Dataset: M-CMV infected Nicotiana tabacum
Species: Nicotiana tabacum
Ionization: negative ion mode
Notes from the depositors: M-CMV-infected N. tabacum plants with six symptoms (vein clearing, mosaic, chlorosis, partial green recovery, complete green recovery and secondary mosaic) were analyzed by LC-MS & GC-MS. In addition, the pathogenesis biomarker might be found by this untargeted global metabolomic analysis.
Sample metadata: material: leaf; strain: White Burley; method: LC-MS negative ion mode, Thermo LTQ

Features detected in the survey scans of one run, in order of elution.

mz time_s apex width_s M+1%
499.7 360 1.3e3 4 -
501.5 361 5.2e3 4 54
731.5 361 4.2e3 5 -
665.5 361 2.5e3 3 -
937.7 361 1.9e3 6 -
903.6 361 1.6e3 3 -
366.8 361 1.4e3 5 -
958.8 361 1.2e3 6 -
867.7 361 1.2e3 8 -
451.5 361 1.2e3 4 -
483.4 361 9.8e2 2 -
725.4 361 6.0e3 5 -
381.5 361 3.5e3 5 -
328.9 361 3.4e3 2 -
640.4 361 2.7e3 9 -
201.2 361 1.7e3 13 -
893.6 361 1.6e3 7 -
585.5 361 1.4e3 9 -
607.7 361 1.3e3 4 -
389.7 361 1.1e3 3 -
373.2 362 5.8e3 4 -
243.2 362 3.1e3 21 -
882.6 362 1.8e3 3 -
901.2 362 1.0e3 3 -
552.4 362 1.0e4 2 32
929.5 362 3.8e3 4 70
700.6 362 2.1e3 3 -
749.5 362 1.5e3 7 -
710.6 363 9.5e3 8 45
657.6 363 2.6e3 7 -
863.1 363 2.0e3 4 -
503.6 363 1.6e3 7 -
923.4 363 1.6e3 4 -
505.4 363 4.1e3 8 -
485.4 363 3.4e3 2 -
767.7 363 3.0e3 11 -
360.5 363 3.0e3 4 -
569.5 363 2.2e3 2 -
801.7 363 2.0e3 6 -
170.2 363 2.0e3 21 -
